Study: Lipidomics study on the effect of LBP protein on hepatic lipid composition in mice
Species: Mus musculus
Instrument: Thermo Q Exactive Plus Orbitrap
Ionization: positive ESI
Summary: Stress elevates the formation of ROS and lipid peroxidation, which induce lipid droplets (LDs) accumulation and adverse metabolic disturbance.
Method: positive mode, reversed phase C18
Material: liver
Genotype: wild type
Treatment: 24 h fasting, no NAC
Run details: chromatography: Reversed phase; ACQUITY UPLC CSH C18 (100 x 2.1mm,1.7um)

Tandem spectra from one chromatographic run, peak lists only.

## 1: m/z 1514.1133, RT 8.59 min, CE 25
- Other peaks: 732.553; 782.568
- Main peaks: 184.073

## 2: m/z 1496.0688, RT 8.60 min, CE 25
- Other peaks: 782.569
- Main peaks: 184.073; 732.554

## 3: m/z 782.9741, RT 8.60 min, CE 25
- Other peaks: 86.097
- Main peaks: 184.073

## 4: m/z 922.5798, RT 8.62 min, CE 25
- Other peaks: 91.054; 93.070; 95.086; 119.086; 121.101; 158.081; 176.091; 220.037; 301.222
- Main peaks: 649.518

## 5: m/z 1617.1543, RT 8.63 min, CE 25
- Other peaks: 86.097; 185.076; 782.568; 783.572; 834.593
- Main peaks: 184.073

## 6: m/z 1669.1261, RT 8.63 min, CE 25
- Other peaks: 185.076; 782.568; 783.572
- Main peaks: 184.073

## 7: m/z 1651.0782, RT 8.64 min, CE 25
- Other peaks: 95.086; 313.273
- Main peaks: 623.502; 624.505

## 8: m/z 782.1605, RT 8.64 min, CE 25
- Other peaks: 86.097
- Main peaks: 184.073

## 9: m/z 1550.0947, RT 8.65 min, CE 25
- Other peaks: 186.077; 783.572; 784.575; 785.578
- Main peaks: 184.073; 185.076

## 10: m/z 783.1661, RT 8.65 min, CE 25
- Other peaks: 86.097
- Main peaks: 184.073

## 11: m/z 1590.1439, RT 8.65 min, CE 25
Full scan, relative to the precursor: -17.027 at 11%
- Other peaks: 86.097; 782.568; 808.583
- Main peaks: 184.073

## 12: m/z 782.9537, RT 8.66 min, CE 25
- Other peaks: 86.097
- Main peaks: 184.073

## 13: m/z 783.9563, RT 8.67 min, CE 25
- Other peaks: 86.097; 185.076
- Main peaks: 184.073

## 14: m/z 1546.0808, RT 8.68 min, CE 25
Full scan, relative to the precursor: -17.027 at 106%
- Main peaks: 184.073; 782.568

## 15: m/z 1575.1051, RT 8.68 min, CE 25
- Other peaks: 185.076; 186.077; 809.587; 810.590
- Main peaks: 184.073

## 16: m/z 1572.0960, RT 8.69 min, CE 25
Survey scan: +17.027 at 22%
- Main peaks: 184.073; 808.582

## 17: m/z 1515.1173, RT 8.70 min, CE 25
- Other peaks: 185.076; 732.552; 733.556; 782.567; 783.571; 1515.116
- Main peaks: 184.073

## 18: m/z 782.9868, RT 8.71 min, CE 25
- Other peaks: 86.097
- Main peaks: 184.073

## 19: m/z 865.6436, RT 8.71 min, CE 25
- Main peaks: 102.128; 623.502

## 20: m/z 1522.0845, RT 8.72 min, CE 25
- Main peaks: 184.073; 758.568

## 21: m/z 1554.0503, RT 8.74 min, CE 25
- Other peaks: 95.086
- Main peaks: 623.502; 649.517

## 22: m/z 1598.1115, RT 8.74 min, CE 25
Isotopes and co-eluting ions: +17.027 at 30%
- Main peaks: 184.073; 808.583

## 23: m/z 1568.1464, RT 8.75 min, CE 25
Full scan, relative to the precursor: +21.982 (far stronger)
- Other peaks: 185.076; 186.077; 784.575; 1568.149
- Main peaks: 184.073

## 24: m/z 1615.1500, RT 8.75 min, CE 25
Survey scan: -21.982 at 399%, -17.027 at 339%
- Other peaks: 86.097; 185.076; 806.568; 807.572; 808.583; 809.588
- Main peaks: 184.073

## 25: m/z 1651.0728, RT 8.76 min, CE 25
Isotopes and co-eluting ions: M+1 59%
- Main peaks: 623.502

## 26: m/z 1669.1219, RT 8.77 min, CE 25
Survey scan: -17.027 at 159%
- Main peaks: 184.073; 782.568

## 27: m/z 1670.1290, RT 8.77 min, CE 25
- Other peaks: 185.077; 782.568; 783.571
- Main peaks: 184.073

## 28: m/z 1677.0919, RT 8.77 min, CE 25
- Main peaks: 649.518; 650.521

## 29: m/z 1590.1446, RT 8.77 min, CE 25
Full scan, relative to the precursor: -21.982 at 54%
- Other peaks: 86.097; 185.076; 782.568; 783.571; 808.583; 809.587
- Main peaks: 184.073

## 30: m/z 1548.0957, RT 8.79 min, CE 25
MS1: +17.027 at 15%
- Main peaks: 184.073; 758.568

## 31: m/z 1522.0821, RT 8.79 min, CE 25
- Other peaks: 185.076; 758.568; 759.571
- Main peaks: 184.073

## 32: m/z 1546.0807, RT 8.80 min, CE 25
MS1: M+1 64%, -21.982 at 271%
- Main peaks: 184.073; 782.568

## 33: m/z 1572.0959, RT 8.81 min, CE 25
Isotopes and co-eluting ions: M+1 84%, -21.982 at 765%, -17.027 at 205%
- Other peaks: 782.568; 808.583
- Main peaks: 184.073

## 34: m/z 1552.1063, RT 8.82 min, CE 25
- Other peaks: 186.077; 759.571; 760.574; 761.577
- Main peaks: 184.073; 185.076

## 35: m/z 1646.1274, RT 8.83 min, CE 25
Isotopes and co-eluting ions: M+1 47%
- Other peaks: 185.076; 758.567; 759.571
- Main peaks: 184.073

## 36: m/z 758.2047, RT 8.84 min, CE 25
- Main peaks: 184.073

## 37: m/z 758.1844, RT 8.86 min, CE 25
- Other peaks: 86.097
- Main peaks: 184.073

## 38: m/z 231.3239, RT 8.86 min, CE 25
- Main peaks: 115.907; 168.070

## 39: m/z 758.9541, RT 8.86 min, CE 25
- Other peaks: 86.097
- Main peaks: 184.073

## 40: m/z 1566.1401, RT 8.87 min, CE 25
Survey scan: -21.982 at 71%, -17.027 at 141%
- Other peaks: 86.097; 758.567; 808.582
- Main peaks: 184.073

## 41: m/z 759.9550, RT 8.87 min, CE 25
- Other peaks: 86.097; 185.076
- Main peaks: 184.073

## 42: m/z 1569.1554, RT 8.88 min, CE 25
- Other peaks: 185.076; 186.077; 1569.155
- Main peaks: 184.073

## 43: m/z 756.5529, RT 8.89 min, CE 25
- Other peaks: 756.551
- Main peaks: 184.073

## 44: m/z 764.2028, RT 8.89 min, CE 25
- Other peaks: 81.070; 91.055; 93.070; 95.086; 313.273
- Main peaks: 623.502

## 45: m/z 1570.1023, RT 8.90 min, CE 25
- Other peaks: 185.076; 758.567; 785.586
- Main peaks: 184.073

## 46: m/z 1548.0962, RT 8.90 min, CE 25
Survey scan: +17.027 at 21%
- Main peaks: 184.073; 758.567

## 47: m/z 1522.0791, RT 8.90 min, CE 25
- Other peaks: 185.076; 758.567; 759.571
- Main peaks: 184.073

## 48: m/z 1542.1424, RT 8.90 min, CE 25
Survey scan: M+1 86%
- Other peaks: 758.567; 784.583; 1542.144
- Main peaks: 184.073

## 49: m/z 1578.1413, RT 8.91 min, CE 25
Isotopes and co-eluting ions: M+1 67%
- Other peaks: 86.097; 758.568; 820.583; 1578.145
- Main peaks: 184.073

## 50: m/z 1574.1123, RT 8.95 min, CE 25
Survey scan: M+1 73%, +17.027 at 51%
- Other peaks: 784.584
- Main peaks: 184.073

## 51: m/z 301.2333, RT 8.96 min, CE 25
- Main peaks: 77.315; 77.373; 103.128; 127.207; 131.451; 265.462

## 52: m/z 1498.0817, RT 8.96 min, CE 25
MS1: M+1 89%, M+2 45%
- Main peaks: 184.073; 758.568

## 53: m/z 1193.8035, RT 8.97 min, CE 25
- Other peaks: 563.226
- Main peaks: 259.169; 260.172

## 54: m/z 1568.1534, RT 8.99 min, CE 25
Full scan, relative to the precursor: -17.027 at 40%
- Other peaks: 86.097; 185.076; 784.583; 1568.158
- Main peaks: 184.073

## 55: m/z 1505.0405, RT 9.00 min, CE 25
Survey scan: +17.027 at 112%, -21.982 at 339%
- Other peaks: 81.070; 95.086; 184.073; 314.276; 625.518
- Main peaks: 313.273; 599.502; 600.505; 623.502; 624.505

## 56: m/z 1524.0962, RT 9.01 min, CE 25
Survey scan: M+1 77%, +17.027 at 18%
- Other peaks: 758.569; 784.584
- Main peaks: 184.073

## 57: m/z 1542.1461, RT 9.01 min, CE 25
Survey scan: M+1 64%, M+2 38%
- Other peaks: 185.076; 758.568; 759.572; 784.584; 785.587
- Main peaks: 184.073

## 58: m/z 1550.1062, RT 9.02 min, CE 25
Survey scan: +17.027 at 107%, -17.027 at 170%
- Other peaks: 784.584
- Main peaks: 184.073

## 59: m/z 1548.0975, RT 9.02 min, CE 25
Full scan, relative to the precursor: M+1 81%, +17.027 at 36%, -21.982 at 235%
- Other peaks: 758.568; 782.568; 808.583
- Main peaks: 184.073

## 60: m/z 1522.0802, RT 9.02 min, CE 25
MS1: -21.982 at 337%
- Other peaks: 758.568; 782.568
- Main peaks: 184.073

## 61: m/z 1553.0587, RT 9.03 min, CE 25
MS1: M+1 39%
- Other peaks: 185.076; 186.077; 314.276; 785.588; 786.592
- Main peaks: 184.073; 313.273; 599.503; 600.506

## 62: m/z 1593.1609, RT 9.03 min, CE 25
- Other peaks: 86.097; 185.076; 1593.164
- Main peaks: 184.073

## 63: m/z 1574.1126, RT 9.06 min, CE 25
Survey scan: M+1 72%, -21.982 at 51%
- Main peaks: 184.073; 808.583

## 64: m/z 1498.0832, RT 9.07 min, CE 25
- Main peaks: 184.073; 758.568

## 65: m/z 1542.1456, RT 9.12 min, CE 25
- Other peaks: 758.569; 784.584; 1542.147
- Main peaks: 184.073

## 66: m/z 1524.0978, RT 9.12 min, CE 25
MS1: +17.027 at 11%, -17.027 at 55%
- Other peaks: 758.569; 784.584; 808.584
- Main peaks: 184.073

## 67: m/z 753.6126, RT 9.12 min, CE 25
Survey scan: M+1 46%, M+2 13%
- Other peaks: 753.613
- Main peaks: 184.073

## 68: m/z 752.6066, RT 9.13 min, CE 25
- Other peaks: 752.607
- Main peaks: 184.073

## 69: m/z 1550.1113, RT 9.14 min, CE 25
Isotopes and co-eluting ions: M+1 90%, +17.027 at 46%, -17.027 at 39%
- Other peaks: 784.583
- Main peaks: 184.073

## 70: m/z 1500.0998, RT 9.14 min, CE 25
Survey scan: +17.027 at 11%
- Other peaks: 185.076; 784.584; 785.587
- Main peaks: 184.073

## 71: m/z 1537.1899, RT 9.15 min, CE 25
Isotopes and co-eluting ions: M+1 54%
- Other peaks: 753.612; 784.583; 1537.189
- Main peaks: 184.073

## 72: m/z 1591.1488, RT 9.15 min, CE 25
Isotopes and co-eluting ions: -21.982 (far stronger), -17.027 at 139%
- Other peaks: 185.076; 784.582; 785.586; 806.567; 807.571
- Main peaks: 184.073

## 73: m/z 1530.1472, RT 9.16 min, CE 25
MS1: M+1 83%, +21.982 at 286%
- Other peaks: 575.502; 576.505; 577.508; 623.502; 625.517; 746.568; 784.583; 1530.143
- Main peaks: 184.073

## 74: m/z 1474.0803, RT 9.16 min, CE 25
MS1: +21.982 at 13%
- Main peaks: 184.073; 758.567

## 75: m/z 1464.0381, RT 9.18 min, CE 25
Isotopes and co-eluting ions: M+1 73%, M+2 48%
- Other peaks: 184.073; 607.508
- Main peaks: 364.260; 385.273; 575.502

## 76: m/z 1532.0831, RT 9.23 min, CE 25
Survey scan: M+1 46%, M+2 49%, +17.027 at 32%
- Other peaks: 185.077; 601.519; 649.519; 758.568; 784.584
- Main peaks: 184.073; 339.289; 625.518

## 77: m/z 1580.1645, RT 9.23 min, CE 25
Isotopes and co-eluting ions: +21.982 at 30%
- Other peaks: 86.097; 185.076; 784.583; 785.587; 796.584; 797.587
- Main peaks: 184.073

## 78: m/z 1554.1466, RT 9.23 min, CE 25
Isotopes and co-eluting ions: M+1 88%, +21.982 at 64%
- Other peaks: 601.518; 758.568; 796.584
- Main peaks: 184.073

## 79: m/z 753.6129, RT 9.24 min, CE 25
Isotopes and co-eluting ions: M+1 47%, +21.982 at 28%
- Other peaks: 753.612
- Main peaks: 184.073

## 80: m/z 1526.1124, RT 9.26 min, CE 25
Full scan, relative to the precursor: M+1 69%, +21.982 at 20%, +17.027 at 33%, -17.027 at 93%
- Other peaks: 784.584
- Main peaks: 184.073

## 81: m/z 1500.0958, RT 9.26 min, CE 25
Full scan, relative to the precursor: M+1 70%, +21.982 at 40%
- Other peaks: 758.568; 784.584
- Main peaks: 184.073

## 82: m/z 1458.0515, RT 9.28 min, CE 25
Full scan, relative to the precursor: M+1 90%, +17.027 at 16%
- Main peaks: 575.502; 601.518

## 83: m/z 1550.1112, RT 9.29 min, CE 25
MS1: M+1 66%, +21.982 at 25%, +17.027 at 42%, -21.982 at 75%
- Other peaks: 784.585; 808.582
- Main peaks: 184.073

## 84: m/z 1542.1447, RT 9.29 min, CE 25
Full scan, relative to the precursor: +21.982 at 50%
- Other peaks: 185.076; 758.571; 759.572; 784.583; 785.587
- Main peaks: 184.073

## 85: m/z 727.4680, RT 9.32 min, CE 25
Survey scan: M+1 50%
- Main peaks: 95.086; 119.086; 184.073; 212.888; 278.985; 301.234; 337.274; 544.496; 545.503; 601.522; 602.521; 668.480

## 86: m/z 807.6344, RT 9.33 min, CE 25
- Other peaks: 86.097; 185.076
- Main peaks: 184.073

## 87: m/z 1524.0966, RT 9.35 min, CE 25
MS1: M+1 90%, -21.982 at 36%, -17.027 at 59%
- Other peaks: 758.568; 782.567
- Main peaks: 184.073

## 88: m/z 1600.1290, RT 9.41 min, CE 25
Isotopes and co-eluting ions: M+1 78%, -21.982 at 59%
- Main peaks: 184.073; 834.599

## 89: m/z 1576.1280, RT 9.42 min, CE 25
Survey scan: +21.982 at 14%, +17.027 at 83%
- Other peaks: 834.599
- Main peaks: 184.073

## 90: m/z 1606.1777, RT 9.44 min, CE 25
- Other peaks: 86.097; 185.076; 772.584; 773.587; 834.599; 835.603
- Main peaks: 184.073

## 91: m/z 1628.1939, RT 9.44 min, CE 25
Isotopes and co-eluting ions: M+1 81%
- Other peaks: 86.097; 794.604; 834.600
- Main peaks: 184.073
